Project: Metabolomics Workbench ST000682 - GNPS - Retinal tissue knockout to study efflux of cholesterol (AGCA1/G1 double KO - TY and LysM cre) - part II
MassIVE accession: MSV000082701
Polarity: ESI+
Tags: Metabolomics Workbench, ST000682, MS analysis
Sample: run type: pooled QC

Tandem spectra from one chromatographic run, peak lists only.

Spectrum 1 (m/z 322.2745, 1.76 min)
# m/z,Intensity
322.2717,999
305.1898,113
303.1836,226
287.2119,193
287.1931,475
287.1570,371
285.3322,110
285.2305,123
285.1220,160
267.2604,106
237.0957,112
171.0265,149
133.0976,131
101.0651,114

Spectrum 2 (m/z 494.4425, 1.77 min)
# m/z,Intensity
494.4428,144
477.2203,49
435.1707,55
402.3569,999
402.2794,83
353.2900,37
343.1964,98
336.3119,180
322.2753,133
319.2814,218
287.1958,67
283.2628,872
151.0956,358
88.1130,75

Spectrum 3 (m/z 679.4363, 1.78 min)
# m/z,Intensity
679.4359,160
614.4840,999
597.4553,39
550.3003,14
415.2545,338
371.2302,20
327.2043,17
283.1783,12
221.1374,12
177.1123,40
133.0858,49

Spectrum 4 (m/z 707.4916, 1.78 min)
# m/z,Intensity
707.4924,531
679.4361,369
614.4852,999
599.4940,14
597.4544,24
415.2546,247
371.2256,15
327.1994,10
177.1134,11

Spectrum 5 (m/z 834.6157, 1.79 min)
# m/z,Intensity
834.6146,596
790.5891,999
773.5654,16
707.4941,24
635.3826,55
614.4849,13
591.3575,145
177.1118,25
133.0859,25

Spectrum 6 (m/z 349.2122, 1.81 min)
# m/z,Intensity
349.2122,579
343.2760,46
343.1963,516
341.2685,999
341.0981,58
340.1781,49
319.2701,34
319.2256,55
317.2032,39
302.1467,68
236.1506,68
213.0755,37
169.0235,37
163.0726,37

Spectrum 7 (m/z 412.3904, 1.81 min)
# m/z,Intensity
412.3854,128
372.3488,940
355.1793,67
355.1108,95
349.2675,103
349.2102,480
343.1956,330
341.2672,612
337.3062,74
305.2477,100
283.2631,999
205.1225,290
133.0644,139
59.0622,201

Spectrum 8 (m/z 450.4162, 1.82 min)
# m/z,Intensity
433.1575,91
424.3622,995
412.3931,70
407.3382,999
407.2565,204
372.3509,195
349.2123,125
343.1918,91
341.2646,164
283.2652,148
239.1494,952
155.0105,89
133.0866,107
88.1137,98

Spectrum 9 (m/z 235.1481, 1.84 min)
# m/z,Intensity
220.1255,999
219.1187,168
205.1056,481
179.1016,127
57.0741,294

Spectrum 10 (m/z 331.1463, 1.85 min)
# m/z,Intensity
331.1456,93
314.1489,29
313.1346,32
281.1096,20
272.2584,240
272.1946,31
254.2478,375
235.1495,999
223.1511,47
220.1249,570
219.1205,30
205.1022,114
150.0282,23
149.0234,44

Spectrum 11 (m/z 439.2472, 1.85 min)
# m/z,Intensity
439.2488,346
435.2994,47
435.1689,999
385.2942,351
379.1074,112
235.1491,104
229.0031,641
220.1271,81
207.0999,43
183.0415,228
165.0311,201
159.0199,51
135.0807,94
133.0644,47

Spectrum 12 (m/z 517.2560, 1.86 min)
# m/z,Intensity
517.2606,18
510.3584,679
492.3471,214
458.2898,12
433.2758,33
327.2914,85
258.1107,23
184.0737,999
124.9999,80
119.0869,12

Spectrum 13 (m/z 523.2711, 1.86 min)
# m/z,Intensity
523.2722,428
517.3730,135
517.2969,20
517.2587,54
510.3536,999
492.3475,290
458.2952,47
433.2707,33
327.2930,81
258.1280,10
240.0928,11
184.0736,574
59.0632,342

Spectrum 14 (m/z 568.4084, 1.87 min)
# m/z,Intensity
568.4097,111
549.2927,200
534.3435,54
532.2786,13
523.2723,14
517.2626,16
510.3564,999
492.3468,60
475.2727,17
184.0738,118
104.1077,18

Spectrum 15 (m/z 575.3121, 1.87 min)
# m/z,Intensity
575.3104,96
568.4124,74
549.2931,83
534.3463,17
510.3568,999
492.3441,95
327.2910,12
297.2422,12
184.0735,159
59.0622,19

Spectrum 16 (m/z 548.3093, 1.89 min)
# m/z,Intensity
548.3096,601
532.3382,999
531.2743,127
526.4304,21
489.2346,91
473.2642,913
429.2420,21
397.2005,16
327.2892,114
263.1258,13
146.9815,42
133.0639,11
119.0857,57
104.1070,25

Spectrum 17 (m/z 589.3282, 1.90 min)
# m/z,Intensity
589.3277,999
572.4622,910
555.4402,48
548.3105,610
532.3381,459
531.2740,133
489.2360,101
473.2633,350
373.2315,140
372.2303,106
371.2260,59
327.2924,24
177.1101,26
59.0634,185

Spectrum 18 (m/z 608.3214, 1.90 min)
# m/z,Intensity
608.3243,999
589.3253,456
572.4648,165
548.3060,185
532.3370,83
531.2720,31
492.2793,60
489.2318,50
473.2673,60
463.2135,31
433.2036,21
373.2358,17
372.2277,16
104.1069,28

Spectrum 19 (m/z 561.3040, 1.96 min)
# m/z,Intensity
561.3048,999
532.3416,28
482.4040,980
465.3794,177
393.0869,10
283.1765,431
239.1480,18
195.1236,13
177.1121,34
133.0855,31
59.0629,108

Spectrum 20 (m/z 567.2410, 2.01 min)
# m/z,Intensity
567.2393,513
526.2456,16
487.3619,999
59.0627,94

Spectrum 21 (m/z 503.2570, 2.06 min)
# m/z,Intensity
503.2567,77
447.1961,53
433.1555,999
377.0897,178
335.1776,63
321.0299,115
313.1208,37
279.1186,52
271.2041,43
244.9968,64
241.0623,19
223.0513,66
215.1422,34
147.1170,51

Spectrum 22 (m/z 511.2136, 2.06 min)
# m/z,Intensity
506.2476,113
493.3513,95
489.2184,604
455.1363,323
433.1561,734
377.0929,999
335.1788,69
321.0305,477
223.0517,36
185.0782,66
184.0735,254
165.0318,43
147.0213,78
104.1087,57

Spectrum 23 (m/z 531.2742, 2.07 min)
# m/z,Intensity
531.2755,999
526.4341,218
509.4064,34
509.1866,72
453.1234,28
411.1802,73
397.2039,93
327.2037,78
307.1187,53
263.1290,52
243.1028,20
235.1496,31
133.0660,111
119.0868,402

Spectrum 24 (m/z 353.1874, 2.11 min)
# m/z,Intensity
353.1905,212
336.3027,47
329.2464,999
329.2000,147
329.1572,65
329.0049,69
289.2758,39
289.2502,216
191.1788,697
176.9874,41
135.1149,74
133.1018,41
123.0813,42
74.1017,59

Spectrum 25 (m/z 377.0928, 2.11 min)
# m/z,Intensity
377.0934,999
353.2597,73
353.1863,324
329.2470,877
329.1973,108
329.1560,108
321.0259,313
289.2553,180
241.0614,79
223.0501,109
195.1236,261
191.1797,398
165.0291,101
147.0208,271

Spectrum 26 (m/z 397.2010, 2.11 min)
# m/z,Intensity
397.2047,502
377.3157,170
377.0931,673
353.1916,178
329.2473,437
321.0310,325
289.2538,83
263.1295,95
195.1230,174
191.1800,128
175.0170,86
147.0196,147
135.0806,100
119.0866,999

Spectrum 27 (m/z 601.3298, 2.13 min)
# m/z,Intensity
601.3273,361
533.2678,15
482.4059,999
479.4040,17
465.3789,270
435.3727,15
435.1573,15
425.2650,52
283.1748,567
239.1483,22
195.1225,21
177.1115,60
133.0862,46
71.0626,151

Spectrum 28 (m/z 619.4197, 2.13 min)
# m/z,Intensity
617.4079,28
601.3259,494
532.2733,34
531.2777,73
482.4052,741
479.4064,23
465.3779,182
425.2730,40
283.1764,263
119.0858,30
89.1165,190
88.1135,999

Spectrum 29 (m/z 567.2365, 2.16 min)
# m/z,Intensity
567.2404,99
548.2968,43
531.2758,999
411.1824,100
397.2029,141
307.1187,39
263.1287,556
243.1042,35
235.1483,41
157.1025,35
135.0821,61
133.0649,226
119.0860,751
59.0629,60

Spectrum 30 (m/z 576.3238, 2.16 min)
# m/z,Intensity
576.3239,999
574.4893,14
567.2407,112
548.2966,23
531.2755,706
411.1801,60
397.2036,103
307.1169,26
263.1268,218
243.0997,17
235.1488,19
133.0643,43
119.0861,126
88.1136,253

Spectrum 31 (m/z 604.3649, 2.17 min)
# m/z,Intensity
604.3625,441
576.3256,999
567.4258,12
567.2369,62
548.2957,20
531.2744,573
433.1550,15
411.1787,46
397.1989,83
307.1236,20
263.1280,121
133.0641,22
119.0858,27
74.0982,85

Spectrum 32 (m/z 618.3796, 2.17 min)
# m/z,Intensity
618.3786,999
616.4148,6
604.3625,113
576.3265,181
567.2410,12
531.2724,110
411.1761,8
397.2053,14
263.1295,16
88.1132,289

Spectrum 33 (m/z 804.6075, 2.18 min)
# m/z,Intensity
804.6021,290
716.5533,999
699.5204,19
618.3748,167
591.3605,21
576.3188,14
503.3071,204
221.1378,11
177.1125,36
133.0860,37

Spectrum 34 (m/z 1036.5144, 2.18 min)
# m/z,Intensity
1036.5128,327
804.6016,591
804.5101,15
716.5529,999
699.5291,18
618.3829,137
591.3594,69
548.2988,459
531.2708,637
503.3055,150
411.1837,14
397.2042,24
177.1118,20
119.0852,25

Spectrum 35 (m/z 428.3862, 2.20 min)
# m/z,Intensity
401.3133,590
401.2695,999
401.2111,39
383.3320,395
383.2006,840
369.2996,211
309.2809,58
301.2157,39
301.1449,52
267.2649,32
149.0240,55
144.1014,33
85.0302,221
60.0832,36

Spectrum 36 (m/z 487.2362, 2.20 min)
# m/z,Intensity
487.2359,457
428.3738,999
428.2827,15
401.3136,45
401.2676,60
383.3359,34
383.2010,59
369.3005,41
281.0705,92
235.1087,163
217.0994,70
151.0518,25

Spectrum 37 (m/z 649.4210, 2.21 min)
# m/z,Intensity
649.4160,619
628.5005,999
611.4762,28
589.3903,13
555.2658,11
553.2591,30
415.2545,234
371.2277,16
327.2002,10
177.1136,22
133.0859,19

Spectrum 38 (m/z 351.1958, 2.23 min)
# m/z,Intensity
334.3030,85
328.1824,27
301.2126,890
301.1409,999
300.1949,13
274.2722,37
152.1003,145
151.0964,303
134.0907,14
133.0866,17
90.0642,10
89.0609,49

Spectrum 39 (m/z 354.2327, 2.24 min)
# m/z,Intensity
354.2377,60
351.3308,114
351.2273,100
351.1898,53
337.2215,54
334.3040,144
331.2210,44
313.2053,71
301.2120,861
301.1415,999
274.2723,49
152.0995,115
151.0968,234
59.0527,25

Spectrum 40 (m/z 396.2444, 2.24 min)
# m/z,Intensity
373.2376,55
355.2195,116
354.2367,61
351.3296,24
351.2269,40
336.2175,49
334.3059,30
331.2164,514
313.2046,999
301.2130,196
301.1424,228
295.1941,242
287.2368,21
151.0968,23

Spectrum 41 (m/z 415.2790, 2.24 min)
# m/z,Intensity
415.2795,125
399.3093,999
399.2433,13
396.2584,12
373.2271,58
355.2182,111
354.2295,11
333.2473,19
331.2166,255
313.2064,519
301.2166,14
301.1407,20
295.1945,88
119.0858,70

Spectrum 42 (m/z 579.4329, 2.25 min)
# m/z,Intensity
579.4308,355
573.4150,405
573.3515,42
573.2552,36
559.4247,13
559.3986,51
553.2556,999
471.1973,35
453.1793,18
399.3098,26
331.2144,18
313.2039,32
301.2114,200
301.1414,328

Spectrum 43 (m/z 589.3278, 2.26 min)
# m/z,Intensity
589.3265,999
587.4529,11
579.4344,73
579.3563,16
579.2714,54
573.4146,60
573.3429,7
559.3992,8
553.2593,124
531.2747,8
311.2562,12
301.2126,44
301.1412,45
59.0634,148

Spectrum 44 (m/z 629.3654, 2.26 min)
# m/z,Intensity
629.3599,95
612.4725,33
589.4285,729
589.3267,999
588.3942,29
579.4373,26
579.2775,26
553.2564,54
416.2563,209
415.2534,164
177.1113,56
134.0894,24
133.0861,90
89.0606,30

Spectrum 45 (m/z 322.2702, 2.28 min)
# m/z,Intensity
313.2655,84
313.2063,382
313.1780,51
313.1502,277
313.1080,90
306.3053,122
306.2023,56
306.1492,56
296.1963,66
289.2866,76
289.2719,311
287.1752,86
205.0867,236
149.0229,999

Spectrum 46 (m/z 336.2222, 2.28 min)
# m/z,Intensity
331.2310,79
331.2118,378
322.2722,999
313.2665,189
313.2039,991
313.1392,140
306.3002,119
295.2022,150
289.2805,161
289.2672,73
256.9967,42
205.0946,75
151.0996,93
149.0237,472

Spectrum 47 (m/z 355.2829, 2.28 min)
# m/z,Intensity
355.2820,999
336.2599,6
336.2151,7
336.1360,19
331.2162,162
322.2728,62
314.2110,9
313.2065,325
313.1471,15
306.2981,10
295.1954,49
289.2718,13
205.0898,7
149.0220,15

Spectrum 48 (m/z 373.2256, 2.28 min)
# m/z,Intensity
373.2229,25
355.2826,999
355.2408,16
355.2187,24
354.1626,15
336.1320,15
331.2173,190
322.2764,21
313.2046,335
295.1947,22
235.1493,11

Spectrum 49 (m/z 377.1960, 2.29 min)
# m/z,Intensity
377.1945,83
373.2756,15
373.2547,16
373.2230,43
355.2829,999
355.2018,19
354.2267,29
336.2270,40
331.2172,233
322.2747,19
322.2625,17
313.2056,480
313.1395,31
295.1951,57

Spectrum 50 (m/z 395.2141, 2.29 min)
# m/z,Intensity
391.3570,95
391.3340,85
391.2925,229
378.3317,153
377.3336,86
377.2981,183
377.2638,94
377.1936,220
355.2817,931
331.2167,438
313.2062,791
279.1629,123
167.0352,113
149.0229,999

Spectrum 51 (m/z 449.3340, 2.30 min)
# m/z,Intensity
449.3380,58
437.1939,999
395.2289,39
395.2095,155
391.3445,90
391.2796,42
377.3115,43
377.2706,71
377.1985,276
355.2816,205
355.2166,52
331.2163,286
313.2046,485
59.0620,52

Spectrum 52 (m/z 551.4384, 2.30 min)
# m/z,Intensity
551.4365,98
546.4101,411
546.3596,999
534.2902,85
487.2746,583
449.3255,22
437.1942,155
395.2095,29
377.1926,36
355.2775,40
341.3024,46
331.2170,57
313.2039,117
119.0864,48

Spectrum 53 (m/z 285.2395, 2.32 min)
# m/z,Intensity
285.2427,999
227.0859,83
225.1503,165
199.0182,116
185.1293,75
173.0399,241
143.0816,99
142.0819,410
133.1024,222
129.0669,94
127.0929,124
125.0964,123
69.0716,91
57.0737,125

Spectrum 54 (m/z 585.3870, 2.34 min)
# m/z,Intensity
585.3829,96
583.6170,47
568.4460,308
523.3255,177
523.2759,195
386.4007,537
372.2316,999
371.2279,902
221.1388,47
178.1154,79
177.1118,226
134.0893,93
133.0858,385
89.0606,112

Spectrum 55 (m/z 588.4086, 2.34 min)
# m/z,Intensity
585.4783,999
585.3925,26
568.4499,38
425.3255,10
372.2317,146
371.2294,127
327.2012,11
177.1108,21
133.0858,19

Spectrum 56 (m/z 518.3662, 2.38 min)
# m/z,Intensity
485.3147,16
485.2241,109
483.3743,25
473.3481,17
473.3295,18
473.2632,191
441.3276,31
429.1512,32
381.3010,118
342.3731,999
301.1426,52
289.2526,23
223.0516,24
159.0645,153

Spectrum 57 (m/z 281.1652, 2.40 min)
# m/z,Intensity
281.1670,107
235.1698,185
235.1490,49
220.1247,105
207.0887,144
206.0849,32
205.1048,27
205.0882,33
151.0286,999
150.0260,777
149.0230,541
123.0346,44
122.0349,55
121.0281,80

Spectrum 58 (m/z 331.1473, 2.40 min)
# m/z,Intensity
331.1451,350
314.2837,51
314.1470,114
281.1643,156
281.1127,41
235.1472,522
220.1246,416
207.0886,117
206.0895,100
205.1017,63
151.0282,999
150.0265,911
149.0231,657
91.0549,55

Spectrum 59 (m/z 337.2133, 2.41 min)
# m/z,Intensity
337.2142,87
331.2120,77
331.1458,77
281.1709,26
237.1588,26
235.1698,26
235.1487,182
220.1241,169
206.0893,27
205.1003,40
151.0283,121
150.0269,129
149.0237,83
59.0629,999

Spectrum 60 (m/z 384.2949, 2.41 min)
# m/z,Intensity
367.2731,561
366.2674,999
366.1331,197
337.2734,488
337.2179,639
331.2093,618
331.1522,357
279.0962,163
235.1475,464
220.1225,489
206.0896,164
199.1064,178
149.0214,185
59.0622,210
